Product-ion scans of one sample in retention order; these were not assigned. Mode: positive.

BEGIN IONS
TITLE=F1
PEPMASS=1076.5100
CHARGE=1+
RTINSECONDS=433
53.959 3
81.071 3
86.096 48
146.982 100
388.664 4
447.341 6
601.179 4
621.499 17
721.125 5
804.562 6
END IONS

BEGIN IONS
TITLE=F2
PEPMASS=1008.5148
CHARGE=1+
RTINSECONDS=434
53.901 3
56.030 2
57.071 4
57.971 2
67.055 3
71.008 3
71.074 3
81.070 5
86.096 46
93.070 3
95.086 4
109.102 4
111.129 3
132.026 3
146.982 100
217.907 3
254.174 3
255.123 3
467.490 3
621.494 14
622.499 6
648.829 3
748.123 3
804.563 5
805.561 4
END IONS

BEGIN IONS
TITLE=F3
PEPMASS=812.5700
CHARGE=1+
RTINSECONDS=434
60.081 2
67.055 2
69.070 1
81.071 2
86.096 18
95.086 2
125.000 5
146.982 13
184.073 100
185.077 6
186.080 2
252.272 3
264.242 1
264.268 27
265.272 5
282.283 2
END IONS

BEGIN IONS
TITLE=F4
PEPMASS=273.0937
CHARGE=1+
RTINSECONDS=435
109.960 1
150.104 1
260.016 1
273.094 100
END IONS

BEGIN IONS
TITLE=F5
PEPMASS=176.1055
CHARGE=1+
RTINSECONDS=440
58.977 3
82.052 34
84.065 4
88.022 22
94.053 14
95.061 16
107.967 8
134.071 45
135.079 100
136.050 4
153.992 3
161.084 6
176.108 63
END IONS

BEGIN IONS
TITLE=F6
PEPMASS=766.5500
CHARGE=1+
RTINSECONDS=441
57.071 1
71.086 1
81.070 1
86.096 18
95.086 1
125.001 1
146.982 18
184.073 100
185.079 6
583.480 4
766.543 1
END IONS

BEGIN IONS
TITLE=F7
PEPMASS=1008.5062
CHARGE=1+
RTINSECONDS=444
55.055 2
57.070 3
67.055 2
69.071 3
71.086 3
80.112 3
86.096 56
87.100 2
91.054 2
95.086 5
119.086 3
146.982 100
258.866 3
621.480 16
622.498 9
745.492 3
804.568 10
941.742 3
END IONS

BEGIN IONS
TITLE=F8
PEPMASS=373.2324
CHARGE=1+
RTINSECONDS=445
90.976 100
93.969 5
98.103 5
115.088 6
189.794 5
316.912 6
327.226 94
328.237 32
END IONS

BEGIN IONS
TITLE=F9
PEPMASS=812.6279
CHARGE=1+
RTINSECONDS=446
60.082 2
81.070 1
86.096 17
95.086 2
125.000 5
146.982 12
184.073 100
185.076 7
186.080 3
END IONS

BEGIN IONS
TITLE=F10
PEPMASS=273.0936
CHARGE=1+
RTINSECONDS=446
59.917 1
88.118 1
150.103 1
197.872 1
250.182 1
273.094 100
END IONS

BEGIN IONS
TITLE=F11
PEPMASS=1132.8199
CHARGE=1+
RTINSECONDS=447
86.096 48
120.926 6
128.040 7
146.982 100
156.059 6
158.929 7
192.938 7
431.420 8
621.496 10
632.042 8
END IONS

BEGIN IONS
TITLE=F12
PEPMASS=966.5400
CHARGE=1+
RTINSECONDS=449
57.071 3
86.096 43
91.055 4
95.086 5
119.087 4
146.982 100
526.896 5
581.474 5
647.501 13
688.462 4
END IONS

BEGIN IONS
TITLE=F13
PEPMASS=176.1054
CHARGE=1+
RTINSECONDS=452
54.035 1
67.042 1
68.050 5
81.045 1
82.053 34
83.056 1
83.061 2
86.024 2
88.022 6
90.977 1
93.046 7
94.052 18
95.060 20
96.069 2
97.077 2
107.968 2
108.068 8
109.041 4
120.056 3
122.072 2
134.071 58
135.079 100
136.076 1
136.088 9
137.084 1
148.088 2
153.091 5
161.084 8
176.105 53
END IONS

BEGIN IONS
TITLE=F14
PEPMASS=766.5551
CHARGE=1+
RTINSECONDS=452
57.071 2
60.081 2
67.055 1
69.070 2
81.070 1
85.102 1
86.096 22
95.086 1
97.102 1
125.001 4
146.982 24
184.073 100
185.079 4
376.896 1
583.475 2
END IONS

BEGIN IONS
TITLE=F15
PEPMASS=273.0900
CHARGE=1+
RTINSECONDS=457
86.893 1
89.873 1
150.104 3
233.080 1
273.094 100
END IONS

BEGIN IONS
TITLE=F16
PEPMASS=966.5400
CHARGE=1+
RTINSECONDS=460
55.055 2
67.055 3
71.074 2
81.070 4
83.086 3
85.102 2
86.096 56
87.101 3
91.055 3
93.071 3
95.086 4
101.912 2
109.102 2
119.086 2
121.102 3
124.102 2
128.005 2
145.896 2
146.982 100
184.076 11
222.903 2
313.210 2
436.876 2
461.263 2
565.734 2
646.495 3
647.500 13
648.515 8
771.500 3
830.576 4
831.581 3
914.660 2
END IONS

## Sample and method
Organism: Homo sapiens
MS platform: Q Exactive
Study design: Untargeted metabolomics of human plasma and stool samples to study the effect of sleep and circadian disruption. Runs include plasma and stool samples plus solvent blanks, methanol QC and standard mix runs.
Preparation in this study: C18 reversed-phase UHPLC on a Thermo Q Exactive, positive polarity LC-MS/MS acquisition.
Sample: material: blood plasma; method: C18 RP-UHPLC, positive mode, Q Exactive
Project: ONR HumanStudy
Accession: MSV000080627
